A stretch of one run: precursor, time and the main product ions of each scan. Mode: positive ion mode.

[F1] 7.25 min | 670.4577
  81.0380 / 1
  115.0791 / 2
  117.0967 / 6
  175.1367 / 3
  186.1311 / 2
  212.1084 / 2
  229.1590 / 2
  233.1814 / 4
  371.2431 / 2
  447.2913 / 2
  505.3314 / 2
  667.4637 / 6
  667.7972 / 6
  668.1194 / 4
  670.4589 / 100

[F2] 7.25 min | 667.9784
  117.0947 / 100
  175.1412 / 79
  233.1829 / 61
  255.1634 / 58
  389.2559 / 68
  445.2720 / 43
  622.0319 / 61
  665.4413 / 86

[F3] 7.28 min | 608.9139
  87.0511 / 100
  285.0163 / 36
  355.0757 / 45
  588.3909 / 50
  605.3980 / 41
  606.4197 / 56

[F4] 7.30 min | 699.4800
  115.0792 / 1
  117.0967 / 8
  118.0985 / 1
  175.1379 / 5
  176.1404 / 1
  186.1295 / 2
  233.1801 / 2
  255.1574 / 1
  291.2256 / 1
  313.2019 / 1
  331.2103 / 1
  355.0732 / 2
  359.0323 / 1
  371.2430 / 2
  389.2519 / 1
  429.2788 / 1
  447.2919 / 1
  545.3715 / 1
  619.4088 / 1
  661.4500 / 1
  699.4813 / 100

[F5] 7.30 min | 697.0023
  87.0476 / 16
  115.0806 / 12
  117.0958 / 100
  157.1089 / 17
  175.1379 / 86
  186.1281 / 24
  233.1788 / 44
  234.1832 / 25
  255.1658 / 13
  291.2179 / 19
  313.2047 / 13
  389.2530 / 13
  448.2974 / 12
  621.4327 / 15
  679.4484 / 12
  694.4764 / 15

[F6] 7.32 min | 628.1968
  73.0533 / 6
  91.0633 / 5
  149.0501 / 5
  167.0603 / 7
  207.0347 / 3
  223.0677 / 54
  224.0681 / 13
  225.0475 / 27
  226.0479 / 3
  267.0030 / 7
  281.0545 / 10
  285.0133 / 40
  286.0145 / 11
  287.0116 / 7
  297.0857 / 7
  299.0649 / 53
  300.0664 / 12
  301.0634 / 7
  303.0226 / 4
  341.0213 / 4
  355.0728 / 100
  356.0745 / 40
  357.0704 / 17
  358.0730 / 4
  359.0314 / 24
  360.0310 / 9
  361.0294 / 4
  371.1044 / 24
  372.1058 / 8
  373.0873 / 6
  429.0937 / 9
  430.0938 / 5

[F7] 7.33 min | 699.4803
  115.0821 / 1
  117.0963 / 4
  157.1067 / 1
  175.1368 / 3
  186.1278 / 2
  215.1494 / 1
  233.1784 / 2
  255.1623 / 1
  291.2179 / 1
  313.2024 / 1
  331.2138 / 1
  355.0738 / 1
  371.2369 / 1
  389.2487 / 1
  429.2883 / 1
  447.2939 / 1
  487.3233 / 1
  505.3348 / 1
  506.3388 / 1
  545.3740 / 1
  621.4161 / 1
  680.4560 / 1
  699.4801 / 100

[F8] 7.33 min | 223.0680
  73.0537 / 6
  151.0286 / 6
  167.0588 / 4
  169.0392 / 12
  191.0056 / 36
  196.9788 / 10
  207.0364 / 45
  208.0383 / 6
  209.0160 / 100
  210.0154 / 7
  211.0109 / 8
  214.9940 / 3

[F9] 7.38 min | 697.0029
  115.0811 / 56
  117.0962 / 100
  175.1360 / 41
  233.1786 / 28
  389.2523 / 44
  693.4528 / 50
  694.4703 / 34

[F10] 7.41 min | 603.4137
  87.0497 / 2
  99.0854 / 2
  133.0692 / 2
  177.0924 / 3
  371.2445 / 3
  601.3960 / 2
  603.4124 / 100

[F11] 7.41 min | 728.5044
  115.0827 / 1
  117.0960 / 7
  118.0978 / 1
  175.1383 / 5
  186.1288 / 3
  215.1514 / 1
  233.1803 / 4
  273.1915 / 1
  291.2184 / 2
  371.2386 / 1
  429.2828 / 1
  447.2968 / 1
  603.4097 / 1
  621.4176 / 1
  728.5011 / 100

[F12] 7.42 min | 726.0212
  81.0403 / 15
  99.0859 / 20
  115.0799 / 28
  117.0971 / 86
  132.1071 / 16
  157.1074 / 16
  175.1370 / 100
  176.1415 / 15
  186.1273 / 41
  233.1795 / 50
  255.1589 / 27
  273.1938 / 15
  313.1997 / 17
  331.2124 / 16
  371.2470 / 14
  389.2510 / 18
  429.2802 / 18
  487.3295 / 20
  621.4146 / 14

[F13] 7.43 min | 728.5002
  81.0388 / 1
  115.0811 / 1
  117.0965 / 7
  157.1100 / 1
  175.1382 / 3
  186.1278 / 2
  215.1458 / 1
  233.1789 / 3
  244.1682 / 1
  255.1641 / 1
  313.2057 / 1
  331.2073 / 1
  371.2422 / 1
  389.2564 / 1
  429.2900 / 1
  447.2983 / 1
  487.3275 / 1
  488.3343 / 1
  505.3364 / 1
  563.3777 / 1
  728.5016 / 100

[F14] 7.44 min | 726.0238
  115.0803 / 16
  117.0960 / 100
  157.1318 / 16
  175.1374 / 59
  176.1354 / 9
  186.1299 / 11
  233.1803 / 45
  234.1848 / 11
  255.1633 / 10
  291.2216 / 23
  371.2325 / 8
  389.2510 / 13
  429.2802 / 9
  447.2948 / 14
  487.3300 / 10
  505.3369 / 10
  563.3771 / 10
  603.4144 / 10
  621.4208 / 10
  722.3609 / 22
  723.3732 / 30
  724.3574 / 9
  724.4587 / 8

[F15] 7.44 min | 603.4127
  157.1296 / 4
  603.4105 / 100

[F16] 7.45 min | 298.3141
  225.0489 / 5
  254.2888 / 9
  298.3139 / 100

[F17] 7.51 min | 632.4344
  73.0532 / 4
  157.1284 / 6
  167.0620 / 2
  223.0683 / 6
  224.0670 / 4
  225.0432 / 5
  226.0458 / 3
  227.0484 / 3
  285.0110 / 7
  286.0119 / 5
  287.0103 / 7
  299.0651 / 9
  300.0672 / 7
  301.0591 / 4
  355.0725 / 10
  356.0755 / 10
  357.0721 / 10
  359.0360 / 3
  360.0356 / 3
  361.0243 / 2
  372.0945 / 4
  373.1007 / 2
  632.4342 / 100

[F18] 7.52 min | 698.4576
  87.0506 / 10
  200.1241 / 2
  203.1323 / 5
  223.0655 / 2
  285.0143 / 2
  355.0767 / 6
  371.2476 / 2
  675.4581 / 5
  698.4559 / 100

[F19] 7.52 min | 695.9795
  87.0505 / 100
  233.1775 / 21
  675.4489 / 25
  675.9492 / 18
  692.4557 / 18
  693.4716 / 27

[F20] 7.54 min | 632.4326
  99.0868 / 2
  115.0813 / 2
  157.1269 / 6
  223.0692 / 3
  224.0687 / 2
  225.0677 / 2
  285.0133 / 2
  286.0178 / 3
  287.0125 / 2
  299.0688 / 4
  300.0685 / 4
  301.0652 / 2
  355.0766 / 4
  356.0768 / 6
  357.0712 / 4
  360.0315 / 1
  371.1093 / 2
  371.2462 / 2
  373.0903 / 2
  429.2850 / 2
  430.0922 / 1
  632.4329 / 100

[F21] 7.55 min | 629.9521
  73.0554 / 11
  91.0643 / 11
  99.0849 / 15
  117.0956 / 13
  157.1277 / 41
  158.1290 / 14
  215.1663 / 12
  223.0670 / 92
  225.0477 / 16
  267.0024 / 18
  285.0125 / 72
  286.0233 / 12
  297.0865 / 13
  299.0662 / 84
  300.0693 / 14
  355.0741 / 100
  356.0721 / 65
  357.0683 / 23
  359.0325 / 33
  360.0347 / 18
  371.1057 / 46
  372.1069 / 17
  373.0798 / 11
  429.0912 / 23
  429.2762 / 18
  611.9084 / 10

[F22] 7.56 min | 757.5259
  117.0959 / 7
  157.1087 / 2
  175.1382 / 7
  186.1291 / 2
  215.1501 / 1
  233.1789 / 3
  255.1629 / 1
  291.2184 / 2
  313.2062 / 2
  344.1900 / 1
  371.2440 / 1
  372.2572 / 1
  389.2532 / 2
  429.2918 / 1
  487.3289 / 1
  679.4658 / 1
  719.4963 / 1
  757.5240 / 100

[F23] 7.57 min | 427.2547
  164.9872 / 25
  179.0060 / 41
  180.0046 / 8
  180.9862 / 28
  183.0025 / 13
  195.0005 / 41
  196.0016 / 7
  196.9783 / 18
  197.0160 / 80
  198.0161 / 18
  198.9950 / 64
  199.9964 / 14
  200.9938 / 8
  210.9964 / 39
  213.0096 / 100
  214.0132 / 18
  214.9912 / 67
  215.9913 / 15
  217.0045 / 24
  229.0057 / 81
  230.0073 / 13
  231.0206 / 16
  232.9959 / 14
  247.0135 / 30
  247.0693 / 14
  248.0210 / 7
  263.0581 / 8
  265.0774 / 46
  267.0778 / 7
  279.0928 / 14
  281.0726 / 35
  295.0908 / 7
  297.0652 / 8
  299.0790 / 7
  345.1776 / 8
  427.2557 / 83

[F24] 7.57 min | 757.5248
  99.0863 / 1
  115.0807 / 1
  117.0967 / 6
  118.1004 / 1
  157.1043 / 1
  175.1360 / 5
  186.1283 / 4
  215.1525 / 1
  233.1786 / 2
  234.1782 / 1
  291.2191 / 1
  313.1990 / 1
  331.2149 / 1
  344.1808 / 1
  371.2327 / 1
  389.2610 / 1
  447.2943 / 1
  505.3374 / 1
  545.3682 / 1
  563.3843 / 2
  661.4457 / 1
  679.4651 / 1
  755.5018 / 1
  757.5229 / 100

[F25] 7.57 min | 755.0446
  115.0810 / 22
  117.0966 / 100
  118.0986 / 12
  175.1384 / 55
  186.1311 / 31
  215.1477 / 18
  233.1787 / 22
  291.2207 / 19
  313.2012 / 9
  331.2087 / 9
  429.2829 / 9
  447.2887 / 12
  487.3215 / 12
  679.4599 / 17
  680.4602 / 11

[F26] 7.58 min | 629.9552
  157.1276 / 27
  223.0697 / 100
  224.0704 / 15
  225.0476 / 33
  285.0123 / 40
  297.0881 / 26
  299.0645 / 86
  300.0632 / 26
  355.0710 / 96
  356.0758 / 47
  357.0755 / 19
  359.0312 / 41
  371.1080 / 27
  373.0929 / 15

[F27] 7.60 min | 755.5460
  81.0361 / 15
  115.0835 / 19
  117.0959 / 100
  157.1046 / 17
  157.1269 / 19
  175.1395 / 53
  186.1283 / 15
  215.1473 / 15
  233.1780 / 30
  291.2185 / 16
  313.2051 / 24
  371.2450 / 13
  389.2554 / 24
  447.3033 / 26
  487.3293 / 15
  505.3346 / 22
  563.3728 / 18
  621.4294 / 20
  679.4633 / 15
  737.5037 / 16

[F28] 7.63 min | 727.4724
  87.0499 / 16
  175.1375 / 3
  203.1315 / 4
  475.3047 / 4
  705.4796 / 3
  727.4765 / 100

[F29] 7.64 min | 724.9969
  87.0503 / 100
  117.0995 / 27
  203.1328 / 40
  685.4513 / 25
  704.4733 / 27
  722.4938 / 35
  723.1532 / 25

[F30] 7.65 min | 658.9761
  99.0874 / 40
  157.1273 / 100
  245.1151 / 31
  429.2821 / 42

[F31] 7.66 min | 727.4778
  87.0506 / 18
  145.0923 / 5
  704.9510 / 5
  727.4775 / 100

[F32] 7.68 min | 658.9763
  99.0880 / 68
  157.1290 / 100

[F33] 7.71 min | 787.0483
  117.0978 / 4
  175.1370 / 5
  186.1285 / 3
  233.1794 / 4
  244.1689 / 2
  291.2183 / 2
  313.2013 / 2
  389.2574 / 2
  487.3289 / 2
  563.3809 / 1
  785.4714 / 2
  785.5334 / 14
  787.0461 / 100

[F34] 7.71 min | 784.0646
  117.0960 / 97
  175.1383 / 100
  186.1280 / 35
  233.1792 / 39
  234.1812 / 23
  291.2226 / 15
  313.1998 / 14
  371.2454 / 14
  389.2562 / 16

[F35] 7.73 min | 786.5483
  115.0798 / 2
  117.0954 / 5
  175.1373 / 7
  186.1293 / 4
  215.1484 / 2
  233.1774 / 3
  389.2557 / 1
  487.3266 / 2
  757.5170 / 1
  786.5448 / 100

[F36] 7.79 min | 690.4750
  157.1272 / 10
  190.9061 / 3
  235.1614 / 2
  519.2628 / 5
  520.2704 / 2
  570.5827 / 3
  686.8084 / 13
  687.1416 / 14
  687.4803 / 8
  687.8054 / 4
  688.4743 / 2
  690.4758 / 100

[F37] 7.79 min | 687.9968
  99.0845 / 26
  157.1274 / 100
  190.9094 / 24
  447.2888 / 30
  519.2687 / 48
  685.4351 / 99
  686.4507 / 55

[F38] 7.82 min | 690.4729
  99.0834 / 2
  115.0856 / 2
  157.1278 / 11
  159.1422 / 2
  177.1217 / 2
  686.8065 / 6
  687.1429 / 17
  687.4724 / 7
  687.8084 / 6
  690.4751 / 100

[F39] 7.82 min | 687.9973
  115.0819 / 27
  157.1271 / 93
  175.1358 / 19
  177.1200 / 19
  215.1668 / 25
  519.2667 / 25
  685.4373 / 100
  686.4418 / 63

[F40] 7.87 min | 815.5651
  117.0959 / 11
  175.1384 / 9
  186.1283 / 3
  215.1491 / 2
  233.1772 / 2
  371.2402 / 2
  389.2487 / 2
  815.5682 / 100

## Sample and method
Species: Staphylococcus aureus
Mass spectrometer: maXis
Preparation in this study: Untargeted reversed-phase C18 HRLC-MS/MS on a maXis instrument.
Sample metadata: method: RP-C18 untargeted LC-MS/MS, maXis; medium: RPMI
Title: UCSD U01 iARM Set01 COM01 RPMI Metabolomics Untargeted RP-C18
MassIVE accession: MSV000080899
